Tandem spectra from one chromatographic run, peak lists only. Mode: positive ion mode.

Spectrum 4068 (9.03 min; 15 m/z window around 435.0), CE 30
57.071 27
64.978 43
69.070 26
80.948 76
89.060 69
90.977 100
133.086 31
237.079 36
239.149 54
429.320 30

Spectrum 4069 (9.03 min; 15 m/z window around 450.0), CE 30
57.071 74
59.061 75
64.978 71
80.948 90
89.060 100
149.023 96
239.148 59
428.134 68
443.336 81
445.161 52

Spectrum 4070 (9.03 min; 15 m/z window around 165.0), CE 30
89.071 22
90.948 23
104.964 24
109.065 25
122.974 21
123.080 22
132.959 44
157.018 22
163.039 21
163.112 100

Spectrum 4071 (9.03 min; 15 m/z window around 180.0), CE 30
51.941 22
102.948 22
116.966 40
119.951 26
130.982 34
132.959 42
149.023 21
159.013 100
163.977 30
177.956 22

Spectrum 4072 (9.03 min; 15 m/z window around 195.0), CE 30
57.071 24
69.071 35
74.097 48
89.060 20
95.086 23
139.112 24
156.998 50
172.993 22
187.009 100
195.174 20

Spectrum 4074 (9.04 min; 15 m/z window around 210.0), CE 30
80.948 26
141.000 14
149.023 16
160.917 25
171.014 45
186.969 38
187.009 21
188.948 14
201.024 83
202.964 100

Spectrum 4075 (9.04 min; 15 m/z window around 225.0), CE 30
90.977 100
93.070 18
95.050 16
95.086 14
171.014 17
185.029 35
187.009 15
201.024 21
215.040 59
224.128 24

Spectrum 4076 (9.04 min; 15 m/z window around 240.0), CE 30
57.071 24
58.066 26
201.024 21
223.063 25
226.893 17
231.035 17
237.079 100
238.080 20
239.070 91
240.074 17

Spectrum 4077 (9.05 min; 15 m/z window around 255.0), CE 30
51.941 32
57.071 53
69.071 35
81.070 35
90.977 35
95.086 34
215.040 42
218.868 38
245.050 41
249.184 100

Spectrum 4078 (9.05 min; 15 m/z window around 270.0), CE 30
51.941 55
57.071 91
69.071 41
71.086 51
81.070 44
88.076 50
95.086 55
109.101 38
218.868 100
220.884 72

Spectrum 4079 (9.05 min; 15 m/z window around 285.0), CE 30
51.941 41
57.071 41
69.071 36
95.086 37
102.948 50
208.883 38
218.868 84
220.884 100
282.278 87
284.294 64

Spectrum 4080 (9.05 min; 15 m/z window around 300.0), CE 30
51.941 25
57.071 43
71.086 23
90.977 58
95.086 30
109.101 24
218.868 100
220.884 33
226.894 34
236.878 30

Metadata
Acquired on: Thermo Q Exactive Orbitrap
Material: small molecule standard mixes
Method: positive ion mode, C18 reversed phase
Run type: standard
Sample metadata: pulldowngroup: standards; chromatography: Reversed phase; Thermo Hypersil GOLD aQ C18 (100 x 2.1mm,1.9um)
Dataset: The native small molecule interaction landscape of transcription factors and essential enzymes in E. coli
